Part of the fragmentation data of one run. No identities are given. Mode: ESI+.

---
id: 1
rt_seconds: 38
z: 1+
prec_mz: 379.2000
mass: [84.0810, 86.0964, 105.0700, 110.0718, 120.0810, 123.0527, 124.0374, 138.0526, 151.0479, 152.0320, 154.0838, 169.0585, 179.0429, 183.1488, 217.1314, 232.1424, 233.1263, 251.1371, 266.1113, 295.1643, 334.1734, 343.1767, 344.1577, 361.1854, 362.1690, 379.1955]
rel_int: [1, 2, 1, 1, 1, 1, 1, 2, 20, 15, 3, 26, 1, 1, 1, 1, 10, 9, 4, 1, 11, 2, 4, 3, 13, 100]

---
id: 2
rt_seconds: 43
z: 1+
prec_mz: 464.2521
mass: [86.0966, 87.0999, 102.0551, 138.0526, 150.0529, 155.0422, 217.0818, 218.0863, 219.1340, 220.1378, 245.0771, 246.0804, 247.1065, 252.0952, 253.1523, 304.1994, 332.1955, 349.2197, 350.2053, 359.2423, 375.2369, 447.2214, 464.2482]
rel_int: [9, 2, 1, 4, 2, 2, 3, 3, 2, 2, 5, 5, 1, 2, 5, 3, 2, 5, 11, 2, 45, 43, 100]

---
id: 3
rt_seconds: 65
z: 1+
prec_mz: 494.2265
mass: [110.0715, 136.0761, 151.0480, 152.0324, 169.0584, 185.0920, 230.0899, 248.1007, 266.1108, 267.0955, 315.1431, 331.1610, 334.1394, 349.1492, 359.1328, 362.1333, 377.1435, 378.1291, 395.1540, 405.1740, 476.2129, 477.1600, 494.2239]
rel_int: [2, 2, 2, 3, 4, 2, 5, 39, 10, 2, 2, 3, 3, 3, 5, 2, 11, 2, 58, 4, 9, 3, 100]

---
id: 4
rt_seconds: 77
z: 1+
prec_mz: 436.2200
mass: [138.0524, 152.0318, 169.0587, 211.1055, 262.1529, 266.1119, 273.1205, 290.1474, 308.1579, 391.1955, 419.1906, 436.2170]
rel_int: [4, 1, 1, 15, 1, 2, 1, 3, 30, 29, 11, 100]

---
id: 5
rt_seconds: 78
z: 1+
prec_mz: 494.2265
mass: [136.0760, 151.0486, 152.0323, 155.0433, 169.0582, 230.0899, 231.0746, 248.1005, 266.1108, 267.0963, 331.1643, 334.1392, 349.1481, 359.1322, 362.1324, 366.1658, 377.1427, 378.1288, 380.1436, 395.1538, 405.1740, 476.2126, 477.1641, 494.2249]
rel_int: [2, 2, 3, 2, 4, 4, 2, 44, 11, 3, 2, 3, 4, 5, 4, 2, 10, 3, 2, 62, 5, 10, 4, 100]

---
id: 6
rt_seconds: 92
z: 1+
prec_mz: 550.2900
mass: [86.0965, 142.0475, 164.0680, 169.1338, 177.0995, 195.0742, 205.1315, 221.0891, 233.1291, 234.1194, 239.1004, 246.1584, 262.1289, 262.1545, 290.1474, 290.1835, 306.1776, 308.1579, 318.1448, 319.1507, 334.1740, 347.2050, 352.1843, 387.1999, 405.2104, 426.2483, 431.2256, 444.2583, 449.2365, 452.1513, 488.2876, 506.2579, 532.2730, 550.2847]
rel_int: [1, 2, 1, 1, 1, 1, 1, 1, 1, 1, 1, 2, 1, 1, 2, 2, 4, 4, 1, 1, 3, 1, 7, 1, 10, 2, 2, 14, 18, 1, 17, 10, 5, 100]

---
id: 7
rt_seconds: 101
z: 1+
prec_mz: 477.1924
mass: [110.0714, 138.0526, 140.0683, 150.0545, 151.0629, 214.0536, 229.1547, 235.0690, 237.1211, 249.0873, 263.0637, 281.0744, 360.1173, 378.1274, 477.1956]
rel_int: [1, 10, 5, 1, 1, 2, 6, 12, 37, 3, 16, 14, 2, 39, 100]

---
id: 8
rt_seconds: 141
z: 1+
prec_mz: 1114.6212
mass: [86.0966, 87.0554, 183.1494, 184.1083, 195.0764, 211.1444, 212.1032, 229.1335, 229.1551, 267.1344, 308.1595, 309.1441, 325.1866, 326.1733, 343.1964, 440.2506, 462.2312, 553.3345, 562.3210, 575.3153]
rel_int: [5, 13, 7, 2, 3, 10, 18, 2, 52, 3, 2, 11, 14, 3, 8, 8, 8, 100, 8, 38]

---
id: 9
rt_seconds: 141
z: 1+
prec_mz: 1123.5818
mass: [104.0531, 162.9918, 185.0918, 229.1548, 248.1681, 316.1343, 330.7305, 360.1954, 415.2692, 461.2712, 471.1901, 540.2557, 562.3231, 584.2715]
rel_int: [11, 3, 4, 100, 3, 3, 3, 14, 4, 4, 3, 3, 52, 63]

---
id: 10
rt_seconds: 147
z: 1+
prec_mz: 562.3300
mass: [86.0965, 104.0529, 120.0808, 138.0526, 143.1177, 171.1126, 183.1495, 185.0918, 203.1029, 229.1547, 235.1061, 251.1376, 279.1335, 302.1832, 348.1900, 360.1962, 415.2682, 443.2621, 461.2735, 500.3212, 518.2919, 544.3113, 562.3217]
rel_int: [6, 4, 1, 2, 1, 1, 1, 2, 1, 14, 1, 3, 6, 1, 11, 2, 27, 3, 23, 16, 3, 5, 100]

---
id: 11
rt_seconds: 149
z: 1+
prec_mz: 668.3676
mass: [86.0966, 125.0711, 167.0817, 183.1495, 184.1081, 195.0764, 201.1232, 212.1030, 229.1548, 239.1394, 264.1335, 267.1339, 309.1445, 326.1704, 337.1741, 343.1972, 377.2185, 423.2270, 439.1985, 440.2002, 440.2514, 538.2623, 539.2704, 551.2354, 569.2456, 650.3015]
rel_int: [4, 4, 13, 4, 11, 8, 7, 58, 100, 2, 3, 2, 7, 3, 2, 4, 2, 3, 9, 15, 35, 4, 17, 3, 3, 7]

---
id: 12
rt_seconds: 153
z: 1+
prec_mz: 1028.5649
mass: [86.0968, 183.1492, 211.1441, 237.1214, 344.1822, 348.1899, 350.2054, 364.2216, 378.1285, 439.2925, 461.2121, 461.2734, 477.1977, 590.2799]
rel_int: [6, 5, 3, 10, 4, 2, 13, 5, 6, 5, 3, 42, 17, 100]

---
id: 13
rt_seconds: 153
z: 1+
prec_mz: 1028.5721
mass: [86.0967, 116.0709, 157.1912, 183.1502, 199.1083, 211.1441, 237.1207, 284.1254, 290.0139, 338.0838, 344.1823, 350.2067, 364.2214, 378.1284, 439.2914, 440.2988, 461.2739, 477.1977, 554.5237, 590.2797]
rel_int: [9, 2, 2, 4, 3, 3, 5, 2, 2, 2, 4, 14, 2, 3, 4, 4, 32, 13, 2, 100]

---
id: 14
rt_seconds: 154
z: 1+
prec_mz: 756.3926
mass: [86.0966, 171.1124, 173.1292, 181.0973, 183.1485, 199.1079, 211.1442, 212.1027, 229.1552, 274.1526, 292.1280, 296.1605, 316.1627, 336.1534, 362.1697, 435.2220, 441.2557, 449.2349, 459.2224, 510.2681, 545.2850, 546.2819, 556.2742, 556.3577, 595.3226, 611.3146, 613.2963, 639.3127, 657.3223, 712.3666, 756.3912]
rel_int: [2, 1, 1, 2, 2, 1, 1, 1, 4, 2, 2, 1, 1, 4, 1, 3, 1, 1, 4, 1, 3, 7, 13, 1, 8, 3, 7, 3, 27, 2, 100]

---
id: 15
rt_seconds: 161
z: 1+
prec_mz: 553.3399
mass: [86.0965, 98.0602, 126.0551, 155.1178, 183.1129, 195.1124, 200.1395, 228.1349, 229.1548, 325.1866, 326.2072, 440.1992]
rel_int: [6, 3, 4, 3, 3, 4, 13, 3, 60, 3, 100, 7]

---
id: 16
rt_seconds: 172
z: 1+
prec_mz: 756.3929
mass: [91.9149, 157.1457, 183.1485, 229.1552, 230.1573, 274.1528, 336.1538, 360.1932, 435.2199, 459.2211, 556.2751, 595.3233, 611.3212, 613.2993, 639.3102, 657.3217, 756.3909]
rel_int: [1, 1, 1, 5, 1, 1, 5, 1, 1, 2, 12, 4, 1, 7, 1, 28, 100]

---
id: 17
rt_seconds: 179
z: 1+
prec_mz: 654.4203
mass: [86.0964, 103.1351, 183.0766, 183.1495, 187.7881, 211.8377, 266.1135, 293.2551, 351.2032, 379.1976, 427.2550, 450.2720, 469.3689, 478.2663]
rel_int: [3, 4, 4, 41, 4, 4, 36, 4, 100, 43, 9, 30, 4, 41]

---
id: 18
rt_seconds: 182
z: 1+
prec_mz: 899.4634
mass: [91.9090, 139.1813, 234.0746, 235.2197, 248.1373, 257.7560, 347.2069, 360.1613, 386.1447, 404.1555, 446.2751, 503.2249, 855.4351, 861.5662, 899.4633]
rel_int: [2, 2, 2, 2, 3, 2, 11, 2, 4, 37, 11, 5, 98, 3, 100]

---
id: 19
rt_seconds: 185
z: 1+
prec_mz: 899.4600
mass: [347.2123, 404.1557, 503.2256, 768.0134, 855.4333, 899.4641]
rel_int: [8, 38, 8, 7, 100, 87]

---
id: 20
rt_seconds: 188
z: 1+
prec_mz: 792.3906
mass: [120.0814, 124.9593, 159.8977, 199.1078, 217.1343, 223.1090, 227.1030, 245.0894, 245.1300, 247.1454, 322.1769, 326.1697, 541.7986, 548.2724, 656.2623, 689.9878, 694.4564, 792.4000]
rel_int: [25, 5, 5, 39, 32, 6, 100, 6, 7, 6, 6, 40, 5, 22, 6, 6, 6, 23]

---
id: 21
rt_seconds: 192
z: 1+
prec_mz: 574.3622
mass: [115.9167, 126.9827, 129.8600, 251.1355, 318.2159, 364.2230, 379.9134, 407.4810, 461.2738, 489.2691, 503.0131, 574.3588]
rel_int: [2, 3, 3, 3, 5, 21, 2, 3, 46, 3, 3, 100]

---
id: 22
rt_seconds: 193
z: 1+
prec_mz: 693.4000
mass: [98.9899, 124.9968, 138.0524, 138.1607, 336.1879, 366.2408, 433.2416, 446.2733, 534.3059, 580.3104, 693.3950]
rel_int: [3, 2, 3, 3, 5, 3, 30, 3, 6, 34, 100]

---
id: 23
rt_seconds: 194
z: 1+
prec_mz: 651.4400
mass: [86.0966, 98.0602, 183.1494, 211.1443, 229.1551, 231.1704, 306.2176, 308.1962, 324.2289, 328.2233, 421.2836, 441.3080, 651.4446]
rel_int: [37, 2, 100, 96, 9, 12, 7, 2, 12, 65, 5, 9, 36]

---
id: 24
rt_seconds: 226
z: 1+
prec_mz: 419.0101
mass: [274.9936, 289.0092, 293.0041, 294.9420, 300.0021, 301.0084, 307.0184, 320.9989, 333.9892, 377.9873]
rel_int: [2, 100, 3, 2, 6, 5, 16, 15, 52, 2]

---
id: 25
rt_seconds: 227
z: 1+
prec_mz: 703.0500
mass: [128.0529, 146.0271, 172.0429, 190.0323, 206.0307, 247.0896, 289.0099, 325.0676, 326.0706]
rel_int: [24, 10, 22, 13, 3, 2, 2, 100, 2]

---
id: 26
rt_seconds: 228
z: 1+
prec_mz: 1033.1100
mass: [78.0887, 347.0503, 352.0175, 384.9968, 403.0076, 709.0579, 789.6982]
rel_int: [3, 13, 13, 100, 51, 69, 4]

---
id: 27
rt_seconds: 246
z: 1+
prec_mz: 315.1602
mass: [80.0360, 107.0855, 115.0579, 115.0865, 133.1009, 136.1595, 161.0962, 163.0756, 167.0533, 169.0862, 175.1483, 181.0313, 181.0858, 193.0859, 195.0475, 195.1019, 203.1428, 207.1018, 209.1353, 213.0581, 221.1549, 227.1482, 231.1377, 232.9287, 237.1307, 249.1485, 249.7640, 255.1423, 263.1633, 265.1261, 278.1102, 281.1755, 283.1387, 297.1176, 297.1518, 311.1485]
rel_int: [3, 4, 6, 4, 4, 3, 7, 5, 5, 6, 5, 4, 14, 4, 3, 12, 18, 3, 4, 6, 4, 3, 16, 4, 18, 4, 3, 4, 7, 20, 3, 5, 5, 3, 100, 3]

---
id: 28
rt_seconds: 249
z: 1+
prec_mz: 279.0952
mass: [80.9481, 100.0216, 149.0234, 180.0477, 190.0320, 201.0470, 219.0575, 264.1826, 279.0934]
rel_int: [7, 49, 1, 5, 1, 3, 24, 2, 100]

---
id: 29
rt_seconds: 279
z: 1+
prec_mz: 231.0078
mass: [156.0683, 166.0234, 193.0340, 194.0418, 231.0078]
rel_int: [54, 8, 100, 35, 61]

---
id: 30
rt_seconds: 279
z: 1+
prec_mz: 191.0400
mass: [105.9634, 156.0683, 167.9526, 188.1127, 191.0372]
rel_int: [11, 39, 3, 3, 100]

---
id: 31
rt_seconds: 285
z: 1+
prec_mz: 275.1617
mass: [102.9092, 257.2652, 275.1624]
rel_int: [3, 4, 100]

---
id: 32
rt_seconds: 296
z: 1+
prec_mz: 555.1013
mass: [100.0216, 158.0098, 175.0870, 178.0313, 187.0877, 190.0323, 215.9979, 219.1908, 221.0745, 277.0469, 292.2028, 302.0535, 335.0334, 384.2068, 539.3980, 555.1000]
rel_int: [100, 4, 69, 12, 5, 40, 27, 3, 52, 43, 4, 33, 100, 3, 4, 5]

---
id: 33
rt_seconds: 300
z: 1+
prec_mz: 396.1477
mass: [97.8909, 262.8740, 304.0187, 327.9682, 378.1393, 396.1456]
rel_int: [4, 4, 4, 4, 27, 100]

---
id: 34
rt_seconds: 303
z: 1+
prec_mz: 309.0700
mass: [81.9214, 83.9548, 100.0216, 101.0251, 102.0174, 103.0208, 153.0477, 183.0461, 190.0336, 190.8395, 191.0353, 193.0316, 198.0728, 225.0043, 276.1913, 282.0609, 299.0667, 309.0709]
rel_int: [5, 4, 100, 28, 89, 32, 6, 5, 5, 5, 10, 7, 4, 6, 5, 89, 6, 100]

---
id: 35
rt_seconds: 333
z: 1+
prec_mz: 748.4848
mass: [101.1226, 121.1014, 124.9376, 145.0000, 157.9217, 167.9798, 176.9931, 185.9902, 250.2174, 277.6996, 301.2106, 313.2123, 415.2225, 427.2229, 437.2044, 449.2054, 480.2481, 492.2518, 502.0742, 576.5088, 705.4258, 748.4873]
rel_int: [2, 2, 12, 2, 2, 27, 2, 11, 2, 2, 4, 4, 5, 16, 3, 7, 3, 9, 2, 11, 2, 100]

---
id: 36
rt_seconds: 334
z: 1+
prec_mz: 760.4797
mass: [86.0966, 124.9376, 124.9997, 167.9800, 176.9921, 184.0736, 185.0769, 185.9902, 186.0786, 201.7877, 299.1967, 316.2433, 327.2266, 413.2063, 435.1865, 441.2381, 463.2196, 478.2310, 503.7907, 506.2585, 571.2925, 601.6559, 652.3613, 717.4360, 760.4851]
rel_int: [11, 15, 2, 35, 4, 91, 24, 14, 3, 2, 3, 2, 7, 18, 9, 3, 3, 9, 2, 3, 2, 3, 2, 3, 100]

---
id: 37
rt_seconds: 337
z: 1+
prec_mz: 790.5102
mass: [92.1297, 184.0743, 202.7991, 416.9339, 433.3058, 534.3680, 580.3743, 673.4185, 677.4243, 776.8433, 790.5089]
rel_int: [2, 2, 1, 2, 9, 20, 10, 2, 36, 2, 100]

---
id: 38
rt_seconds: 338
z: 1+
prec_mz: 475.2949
mass: [120.0808, 166.0867, 225.0680, 251.0467, 307.1092, 331.0395, 363.1721, 419.2345, 434.2549, 457.1455]
rel_int: [96, 2, 2, 70, 62, 3, 100, 15, 7, 2]

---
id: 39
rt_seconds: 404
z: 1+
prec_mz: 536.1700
mass: [91.0574, 149.0449, 167.0557, 223.0638, 225.0425, 239.0947, 281.0514, 283.0308, 299.0613, 344.9766, 359.0294, 415.0375, 503.1077]
rel_int: [13, 14, 30, 2, 2, 7, 11, 8, 100, 19, 5, 11, 6]

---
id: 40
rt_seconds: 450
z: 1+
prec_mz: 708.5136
mass: [199.9313, 200.9522, 263.7175, 264.1833, 327.0788, 373.9792, 383.1418, 439.2035, 495.2661, 501.7202, 549.0041, 551.3281, 607.3913, 663.4529]
rel_int: [3, 16, 3, 3, 11, 3, 24, 48, 100, 3, 3, 47, 54, 45]

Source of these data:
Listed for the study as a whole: Pseudomonas, Bacillus
Acquired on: Q Exactive
Preparation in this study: Agar sections from petri dish cultures on LB; UHPLC C18 Kinetex column, water/acetonitrile with 0.1% formic acid gradient; Q Exactive positive mode data-dependent MS/MS.
Medium: LB agar
Time: 96 h
Title: Pseud Bac timecourse 2
